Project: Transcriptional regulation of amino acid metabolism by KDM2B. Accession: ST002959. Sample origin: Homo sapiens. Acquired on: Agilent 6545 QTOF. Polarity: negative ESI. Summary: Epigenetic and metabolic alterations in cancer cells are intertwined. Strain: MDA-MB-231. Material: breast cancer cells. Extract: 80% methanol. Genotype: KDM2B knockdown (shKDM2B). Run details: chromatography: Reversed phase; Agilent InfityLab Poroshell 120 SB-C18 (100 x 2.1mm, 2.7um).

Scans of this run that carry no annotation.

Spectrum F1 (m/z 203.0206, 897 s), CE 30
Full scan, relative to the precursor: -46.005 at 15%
129.0198	7
130.0166	18
156.0178	1
157.0151	33
158.0108	100
160.0269	1
174.0243	1
182.9878	2

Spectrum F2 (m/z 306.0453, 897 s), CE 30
130.0165	14
131.0122	23
173.0271	17
174.0242	90
175.0192	100
218.0310	7
244.0255	15
245.0230	5
262.0385	19
263.0346	8
266.9872	10
287.0390	23
288.0337	67
289.0328	20

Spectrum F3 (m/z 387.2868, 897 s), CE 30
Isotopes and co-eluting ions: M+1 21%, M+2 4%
75.0074	8
102.0544	100
216.9874	5
238.2197	5
243.0056	14
263.0109	7
282.9824	12
283.2761	9
306.9795	5
318.9824	6
326.9869	14
327.1272	5
346.9901	12
366.9791	24

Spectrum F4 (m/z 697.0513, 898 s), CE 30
420.0406	17
432.9885	26
452.9954	49
473.0014	100
493.0042	56
496.9839	18
513.0086	52
533.0052	22
577.0135	24
596.9880	22

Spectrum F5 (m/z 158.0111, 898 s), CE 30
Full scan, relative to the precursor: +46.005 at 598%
60.9820	2
73.9099	2
92.9947	3
102.9878	7
105.0158	2
114.9874	9
129.0195	10
130.0165	100
131.0122	94
149.0237	3
158.0107	22

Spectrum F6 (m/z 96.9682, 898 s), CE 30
66.7661	2
70.8361	6
78.9574	100
79.9556	4

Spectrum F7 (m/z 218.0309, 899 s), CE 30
86.0084	2
87.0051	6
144.0314	2
145.0279	2
171.0302	1
172.0271	6
173.0244	7
200.0189	2
201.0154	2
218.0310	100

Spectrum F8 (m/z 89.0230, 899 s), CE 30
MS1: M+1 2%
55.9361	9
57.3368	9
67.3930	8
71.5087	25
89.0231	100

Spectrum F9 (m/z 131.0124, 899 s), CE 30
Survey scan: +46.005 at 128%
57.4886	72
58.8267	84
65.9738	71
101.5391	75
112.1387	68
131.0123	100

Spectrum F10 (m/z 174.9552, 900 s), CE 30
76.0660	1
90.0438	1
103.8517	1
111.0052	3
118.9646	9
129.0212	1
130.0166	2
146.9607	100
147.9630	1
154.9914	6
160.9758	10
174.9553	13

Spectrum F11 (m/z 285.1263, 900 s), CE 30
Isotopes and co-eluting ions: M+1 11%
59.0125	13
71.0924	4
78.9574	32
93.0330	6
94.1095	1
107.9418	1
115.9643	2
157.0077	2
172.9998	8
181.0084	3
216.9904	2
244.9830	7
264.9915	8
285.1256	100

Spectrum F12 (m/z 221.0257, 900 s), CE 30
58.9931	4
89.0035	24
113.0008	3
130.0166	5
131.0121	18
137.0004	3
145.0284	10
154.9915	7
174.0240	33
175.0190	100
176.0171	10
190.0188	3
191.0140	8
203.0148	3

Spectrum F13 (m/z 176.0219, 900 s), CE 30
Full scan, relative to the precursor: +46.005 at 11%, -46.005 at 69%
62.9873	4
88.0600	3
92.9946	20
113.0009	19
118.9647	13
130.0166	10
131.0137	10
145.0301	4
146.9609	100
147.9630	8
154.9915	4
160.9758	13
173.0636	3
176.0206	9

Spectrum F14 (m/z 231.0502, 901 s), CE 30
71.9761	1
86.0083	5
87.0048	5
99.9243	4
100.0248	3
101.0209	2
115.9193	3
116.9273	2
144.9225	2
171.0048	1
182.9855	2
190.9915	2
210.9992	3
231.0515	100

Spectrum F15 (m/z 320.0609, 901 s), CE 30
130.0152	19
131.0121	38
145.0284	16
174.0221	68
175.0193	100
188.0394	48
189.0364	56
214.9942	15
278.9841	17
288.0338	28
289.0333	15
301.0520	28
302.0501	76
303.0487	27

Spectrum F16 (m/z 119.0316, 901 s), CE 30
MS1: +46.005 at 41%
52.8703	42
63.8806	41
71.4616	100
72.8994	36
97.7162	43
99.9092	40

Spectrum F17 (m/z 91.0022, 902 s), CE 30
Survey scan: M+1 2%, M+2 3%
51.0835	82
55.5018	89
59.7078	85
75.7261	100

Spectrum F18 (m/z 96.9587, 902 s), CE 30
72.9603	3
78.9574	99
79.9556	5
90.8918	2
96.9584	100

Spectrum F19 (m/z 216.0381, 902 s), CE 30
85.0125	3
86.0084	14
87.0051	5
130.0166	1
131.0123	2
143.0348	4
152.9959	3
169.1597	1
171.0302	12
176.9971	2
197.0031	2
198.0274	2
199.0231	5
216.0385	100

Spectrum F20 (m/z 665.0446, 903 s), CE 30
420.9894	26
440.9942	48
454.9864	17
460.9990	100
481.0070	71
501.0121	61
520.9918	21
545.0042	33
605.0094	47
624.9983	23

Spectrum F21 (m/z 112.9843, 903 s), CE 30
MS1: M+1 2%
68.9943	100
71.1356	5
72.8021	2
95.5078	2
108.3504	2
112.9837	5

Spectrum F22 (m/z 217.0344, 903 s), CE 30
86.0084	5
87.0051	7
143.0364	1
144.0311	4
171.0305	4
172.0272	10
174.0417	1
197.0031	1
199.0245	2
200.0186	4
217.0328	100

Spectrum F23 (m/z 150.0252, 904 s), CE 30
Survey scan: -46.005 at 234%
78.9986	7
84.8684	4
104.0195	62
105.0156	100
111.0041	4
122.9514	4
130.0162	38
131.0124	52

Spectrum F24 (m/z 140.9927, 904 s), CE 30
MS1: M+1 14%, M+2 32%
109.2286	100
134.4731	88

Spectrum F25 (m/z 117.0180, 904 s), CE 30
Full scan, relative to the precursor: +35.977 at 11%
73.0284	100
89.1006	17
111.8397	16

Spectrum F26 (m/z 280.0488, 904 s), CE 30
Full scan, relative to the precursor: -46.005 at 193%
129.0198	14
130.0164	59
131.0121	100
148.0262	42
149.0238	61
217.0359	12
218.0309	80
219.0268	42
233.0430	20
238.9958	15
240.9882	18
244.0292	11
259.0034	14
260.9956	16

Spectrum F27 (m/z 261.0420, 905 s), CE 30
70.9578	1
129.0198	26
130.0166	100
131.0123	61
216.0385	3
217.0357	18
218.0308	25
219.0266	3
242.0344	2
243.0304	10
244.0290	8
261.0432	9

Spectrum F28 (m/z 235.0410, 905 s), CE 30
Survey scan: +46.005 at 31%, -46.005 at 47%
89.0033	14
102.0036	21
102.9997	100
104.0196	12
105.0158	11
159.0083	15
173.0269	11
174.0243	17
188.0390	32
189.0359	62
194.9888	8
214.9946	32
217.0361	51
218.0313	73

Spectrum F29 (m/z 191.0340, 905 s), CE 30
58.9931	16
87.9236	5
102.9472	100
103.9190	6
105.0159	5
111.0073	4
129.0198	3
130.0166	8
131.0123	3
133.0105	1
145.0119	2
146.9374	33
170.9859	6
174.0243	2

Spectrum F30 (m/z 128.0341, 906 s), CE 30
62.0306	24
66.3885	23
70.4537	100
97.7162	32
118.2712	22
128.0344	65

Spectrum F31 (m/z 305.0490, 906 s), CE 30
130.0166	16
131.0122	13
173.0268	44
174.0240	100
175.0191	52
243.0304	9
244.0291	15
244.9830	8
261.0431	16
262.0371	17
264.9907	10
286.0414	13
287.0391	57
288.0333	47

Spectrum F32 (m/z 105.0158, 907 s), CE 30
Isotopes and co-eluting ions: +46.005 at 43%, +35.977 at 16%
55.7651	74
57.4131	72
72.1165	100
72.3424	72

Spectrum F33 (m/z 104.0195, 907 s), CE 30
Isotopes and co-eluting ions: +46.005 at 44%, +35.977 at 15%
72.9597	100
77.5685	91
78.1301	89
93.0440	93

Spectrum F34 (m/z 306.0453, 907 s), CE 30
130.0165	14
131.0124	22
173.0271	15
174.0222	98
175.0194	100
243.0307	4
244.0259	11
245.0230	6
262.0387	22
263.0349	9
266.9864	10
287.0395	22
288.0340	70
289.0331	20

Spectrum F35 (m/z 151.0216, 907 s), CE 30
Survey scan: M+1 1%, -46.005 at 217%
104.0193	19
105.0159	100
130.0166	13
131.0125	40

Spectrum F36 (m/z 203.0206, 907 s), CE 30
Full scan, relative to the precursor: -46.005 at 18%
129.0198	8
130.0167	19
148.0262	1
156.0178	1
157.0152	35
158.0108	100
160.0266	2
174.0238	1
182.9856	1

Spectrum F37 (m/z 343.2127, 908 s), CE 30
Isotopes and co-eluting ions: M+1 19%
69.9510	10
83.0487	100
101.0594	7
127.0385	11
145.0498	44
199.0063	6
215.1647	73
216.1681	6
281.2117	11
282.9824	6
302.9836	5
322.9970	7
325.2051	10
343.2135	76

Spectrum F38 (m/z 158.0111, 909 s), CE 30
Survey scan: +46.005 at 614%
68.9942	2
86.9928	4
89.0233	2
92.9947	4
102.9868	8
104.0196	2
105.0158	2
113.0019	2
114.9875	11
116.0876	2
129.0197	9
130.0166	100
131.0122	99
158.0108	24

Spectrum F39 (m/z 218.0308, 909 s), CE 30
86.0084	2
87.0051	6
131.0123	1
144.0318	3
145.0282	2
171.0302	1
172.0275	7
173.0245	8
199.0223	1
200.0191	2
218.0310	100

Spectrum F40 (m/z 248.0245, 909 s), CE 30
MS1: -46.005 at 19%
102.9998	17
131.0125	15
173.0263	22
174.0240	87
175.0190	55
201.0212	24
202.0196	100
203.0143	59
217.0331	15
218.0305	47
219.0284	26
220.0295	13
221.0266	11
228.9901	10

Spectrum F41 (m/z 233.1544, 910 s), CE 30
87.0051	5
101.0209	3
102.0037	9
102.9999	7
130.0152	1
158.0108	1
187.0430	3
188.0394	7
190.0188	1
201.0158	2
212.9989	1
215.0331	1
216.0385	1
233.1546	100

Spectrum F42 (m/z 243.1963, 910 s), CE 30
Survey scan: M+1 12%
57.0288	1
146.9592	2
169.8001	1
174.9556	4
181.1586	4
182.9879	1
194.9862	1
197.1895	2
202.9929	2
222.9812	2
225.1503	9
226.1507	2
243.1962	100

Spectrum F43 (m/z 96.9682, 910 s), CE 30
51.1671	2
70.3500	2
78.9574	100
79.9556	6
82.5172	2

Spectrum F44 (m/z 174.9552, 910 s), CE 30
76.0540	2
105.9975	1
111.0041	2
118.9647	7
130.0166	2
146.9592	100
154.9915	5
160.9756	10
174.9550	13

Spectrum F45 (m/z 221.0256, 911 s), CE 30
58.9931	3
88.0075	3
89.0043	24
92.9947	4
130.0166	6
131.0122	24
145.0287	11
154.9915	9
174.0240	35
175.0190	100
176.0184	9
190.0188	3
191.0140	9
203.0148	3

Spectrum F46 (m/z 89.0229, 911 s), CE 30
58.6197	8
59.0124	9
59.5680	7
89.0232	100

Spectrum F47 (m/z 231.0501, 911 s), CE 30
86.0083	5
87.0048	5
99.9243	3
100.0248	3
101.0209	2
115.9193	3
116.9273	2
145.0284	1
182.9855	2
190.9915	3
200.0194	1
210.9818	2
213.0401	1
231.0515	100

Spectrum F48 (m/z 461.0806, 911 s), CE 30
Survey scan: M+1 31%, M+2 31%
163.1281	4
180.9206	4
311.0134	4
331.8926	4
338.3690	4
380.9765	9
381.1168	62
382.1146	7
400.9867	15
420.9893	8
425.1064	100
426.1071	10
440.9854	14
449.3414	4

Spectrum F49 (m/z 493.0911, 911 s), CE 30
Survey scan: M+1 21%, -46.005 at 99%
69.8900	27
118.0714	4
146.1062	5
392.9825	6
412.9860	8
421.1039	38
425.1077	10
432.0159	5
432.9970	8
447.0821	100
448.0882	19
452.9862	12
465.0906	21
466.0936	6

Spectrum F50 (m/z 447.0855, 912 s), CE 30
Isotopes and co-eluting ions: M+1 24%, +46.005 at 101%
327.0598	1
340.9814	3
366.9854	2
381.1089	12
382.1146	2
386.9926	2
406.9784	4
412.0958	2
421.1043	100
422.1062	10
426.9841	4
435.1242	10
439.1116	3
447.0824	70

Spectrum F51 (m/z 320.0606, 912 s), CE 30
130.0152	32
131.0123	35
173.0269	19
174.0242	100
175.0193	91
188.0393	68
189.0365	51
214.9942	23
276.0549	25
287.0395	24
288.0338	29
301.0545	47
302.0508	91
303.0487	29

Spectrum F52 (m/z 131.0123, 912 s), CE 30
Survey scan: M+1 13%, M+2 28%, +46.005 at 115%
52.5827	58
54.6420	51
60.9098	53
71.7456	100
72.8363	55
122.3998	60
131.0123	75

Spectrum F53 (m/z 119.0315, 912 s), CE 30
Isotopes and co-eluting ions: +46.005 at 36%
68.7351	100
72.9615	84
101.6090	77
102.1024	79

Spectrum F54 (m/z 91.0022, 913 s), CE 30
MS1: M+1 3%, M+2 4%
66.9014	25
70.6397	100
82.7273	24

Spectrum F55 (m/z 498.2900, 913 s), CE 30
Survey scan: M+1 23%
64.9133	1
87.9942	1
102.0065	1
138.8331	1
171.1130	1
178.8111	1
192.9899	1
310.9926	1
375.0099	1
418.9811	1
438.9807	1
458.9893	1
478.9822	1
498.2895	100

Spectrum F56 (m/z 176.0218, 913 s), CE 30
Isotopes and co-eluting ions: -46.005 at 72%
59.9369	4
92.9948	20
113.0008	23
118.9647	11
130.0166	14
131.0137	9
146.0125	5
146.9609	100
147.9630	8
154.9915	6
160.9758	7
170.1300	4
176.0228	13

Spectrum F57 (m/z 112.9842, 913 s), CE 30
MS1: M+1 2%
59.8828	3
64.9073	2
68.9943	100
71.1453	4
88.5464	2
97.8171	2
112.9848	3

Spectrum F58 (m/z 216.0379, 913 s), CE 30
59.0124	3
85.0117	2
86.0085	11
87.0051	6
130.0166	1
131.0123	1
133.0090	1
143.0348	4
152.9959	3
171.0298	11
197.0031	2
198.0274	2
199.0223	5
216.0385	100

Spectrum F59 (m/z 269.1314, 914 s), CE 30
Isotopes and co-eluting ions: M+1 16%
62.9628	95
65.9809	2
152.9959	2
164.9957	5
179.9894	2
182.9879	2
185.0024	3
204.9908	4
209.0018	2
228.9905	9
243.2573	2
248.9959	6
269.1317	100

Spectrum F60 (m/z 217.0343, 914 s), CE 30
85.0125	1
86.0085	7
87.0051	7
130.0166	1
143.0348	1
144.0311	3
171.0303	5
172.0273	13
174.0417	1
197.0031	1
199.0221	2
200.0194	3
217.0328	100

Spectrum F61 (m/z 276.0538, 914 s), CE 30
129.0199	7
130.0166	72
131.0123	100
143.0348	4
144.0314	34
145.0284	48
192.9876	5
231.0517	7
232.0474	26
233.0430	17
234.1845	85
244.0259	6
258.0453	9
276.0552	8

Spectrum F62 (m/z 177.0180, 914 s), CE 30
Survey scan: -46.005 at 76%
75.0241	8
83.0990	9
92.9946	91
113.0007	98
115.0190	11
116.9777	9
130.0166	18
131.0136	57
132.0120	100
145.0284	14
148.9564	11
177.0171	53

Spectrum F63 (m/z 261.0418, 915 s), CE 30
129.0198	28
130.0166	100
131.0122	60
216.0387	2
217.0356	16
218.0308	26
219.0261	3
242.0344	2
243.0307	9
244.0289	8
261.0433	10

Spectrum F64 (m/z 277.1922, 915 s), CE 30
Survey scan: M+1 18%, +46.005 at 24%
130.0170	1
131.0123	14
145.0283	7
192.9897	1
233.0426	4
234.1877	100
235.1902	9
259.0381	1

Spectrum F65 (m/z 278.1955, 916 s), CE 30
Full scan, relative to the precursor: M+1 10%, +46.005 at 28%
234.1877	100
235.1903	30
236.1924	1

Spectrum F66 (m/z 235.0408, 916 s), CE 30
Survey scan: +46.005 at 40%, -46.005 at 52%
89.0036	17
102.0036	15
102.9998	100
104.0195	13
105.0158	9
159.0083	15
174.0240	18
188.0394	28
189.0360	55
194.9862	10
214.9944	23
217.0361	50
218.0312	77
235.0433	17

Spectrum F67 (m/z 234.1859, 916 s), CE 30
89.0033	1
102.0036	2
102.9998	5
159.0083	1
188.0394	2
189.0358	2
214.9942	1
217.0337	2
234.1877	100

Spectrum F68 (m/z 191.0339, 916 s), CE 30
58.9931	15
87.9236	5
102.9472	100
103.9191	6
105.0158	3
111.0074	3
127.0168	2
129.0198	2
130.0166	9
131.0123	3
142.9910	2
145.0284	2
146.9372	29
170.9857	6

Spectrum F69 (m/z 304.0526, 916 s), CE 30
130.0166	17
144.0314	15
145.0284	11
172.0296	16
173.0271	84
174.0243	100
175.0195	25
243.0307	16
258.0414	9
260.0424	9
261.0436	20
264.9923	10
286.0415	51
287.0395	79

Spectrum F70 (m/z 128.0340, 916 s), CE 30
74.9957	51
81.0068	45
91.9488	39
128.0344	100

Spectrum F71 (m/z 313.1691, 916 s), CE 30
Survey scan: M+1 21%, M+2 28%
61.9284	2
74.9889	1
91.0209	13
130.9014	2
196.9848	2
232.1648	2
234.1844	100
235.1904	9
244.9830	3
268.2378	3
277.1937	23
288.9261	2
292.9790	4
295.2272	2

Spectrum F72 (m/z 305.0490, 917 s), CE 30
130.0164	17
131.0119	14
173.0269	35
174.0241	100
175.0191	49
243.0307	7
244.0292	6
244.9830	8
261.0436	11
262.0377	15
264.9899	9
286.0412	8
287.0391	47
288.0336	40

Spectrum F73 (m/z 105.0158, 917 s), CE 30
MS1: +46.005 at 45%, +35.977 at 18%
69.0846	52
70.6374	100
79.6392	44
94.7169	47
97.3754	51

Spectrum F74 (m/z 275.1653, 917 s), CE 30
129.0198	12
130.0153	50
131.0124	33
143.0350	6
144.0314	25
145.0285	15
231.0513	9
231.1748	24
232.0474	16
244.0256	2
254.9864	2
257.0449	4
258.0452	4
275.1652	100

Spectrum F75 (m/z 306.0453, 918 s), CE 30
130.0154	16
131.0124	24
173.0270	17
174.0243	94
175.0193	100
243.0307	5
244.0255	11
245.0230	6
262.0388	16
263.0352	6
266.9855	9
287.0396	22
288.0339	67
289.0326	24

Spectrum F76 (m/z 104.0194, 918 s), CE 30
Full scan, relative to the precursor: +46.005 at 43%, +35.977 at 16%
50.3721	60
52.6142	73
64.1244	62
72.1449	100
86.6981	68
91.5529	68

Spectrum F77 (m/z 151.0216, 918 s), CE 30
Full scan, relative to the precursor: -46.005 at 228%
104.0196	14
105.0157	100
130.0166	13
131.0122	44

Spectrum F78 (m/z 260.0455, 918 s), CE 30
128.0233	5
129.0197	57
130.0166	100
131.0122	29
154.9915	1
174.9973	2
215.0390	1
216.0384	10
217.0358	27
218.0309	10
242.0344	6
243.0308	14
260.0464	9

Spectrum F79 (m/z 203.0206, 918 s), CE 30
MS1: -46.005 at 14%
129.0198	8
130.0166	18
156.0178	1
157.0152	34
158.0108	100
160.0269	2
173.0269	1
174.0239	1
182.9853	1

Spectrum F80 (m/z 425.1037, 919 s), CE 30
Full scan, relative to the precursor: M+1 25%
381.1106	100
382.1145	12
425.1076	41

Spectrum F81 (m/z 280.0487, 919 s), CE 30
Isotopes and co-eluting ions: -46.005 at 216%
130.0165	35
131.0122	44
148.0264	18
149.0235	29
217.0359	5
218.0308	37
219.0260	24
234.1878	12
235.1904	14
236.1921	100
237.1942	6
240.9882	8
258.9995	6
260.9956	7

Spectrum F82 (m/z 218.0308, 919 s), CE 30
71.9964	1
86.0084	3
87.0050	6
131.0137	1
143.0348	1
144.0311	3
145.0288	2
171.0302	1
172.0275	8
173.0224	9
200.0194	2
201.0158	1
218.0310	100

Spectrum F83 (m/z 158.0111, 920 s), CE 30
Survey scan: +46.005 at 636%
70.9975	2
86.9928	3
89.0233	2
92.9947	5
97.0644	2
102.9868	6
113.0600	3
114.9877	11
129.0198	8
130.0153	100
131.0123	99
148.0262	3
149.0237	3
158.0106	24

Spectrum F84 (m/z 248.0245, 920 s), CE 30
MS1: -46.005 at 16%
103.0000	18
130.0166	13
131.0123	10
173.0269	17
174.0242	84
175.0193	56
184.0016	9
201.0219	22
202.0199	100
203.0147	68
217.0332	17
218.0311	45
219.0266	34
220.0286	15

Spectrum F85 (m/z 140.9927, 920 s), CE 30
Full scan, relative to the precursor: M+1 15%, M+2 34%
56.7034	88
78.9540	97
99.4560	96
104.3575	100

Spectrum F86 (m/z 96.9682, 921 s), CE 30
51.7207	2
55.5956	2
60.6707	2
70.8536	4
78.9574	100
79.9556	4
85.3062	2

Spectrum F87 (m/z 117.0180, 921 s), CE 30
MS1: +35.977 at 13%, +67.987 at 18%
73.0282	100
99.9243	28
107.1380	22

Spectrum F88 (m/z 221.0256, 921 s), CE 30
58.9931	4
89.0041	29
92.9947	3
130.0152	5
131.0121	21
145.0285	10
154.9915	8
174.0240	39
175.0188	100
176.0184	6
180.9899	3
185.8742	3
190.0188	4
191.0157	12

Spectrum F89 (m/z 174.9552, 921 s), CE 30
73.9551	1
111.0041	2
118.9647	10
130.0166	2
146.9609	100
147.9630	2
154.9919	6
160.9758	9
174.9551	11

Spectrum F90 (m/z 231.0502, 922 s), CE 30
86.0085	6
87.0051	6
99.9243	3
101.0209	3
115.9193	3
144.9225	2
182.9878	1
186.0474	1
190.9915	2
200.0194	1
210.9818	2
213.0401	1
214.0346	1
231.0515	100

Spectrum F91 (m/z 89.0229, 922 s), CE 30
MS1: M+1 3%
61.2935	10
72.9626	13
89.0231	100
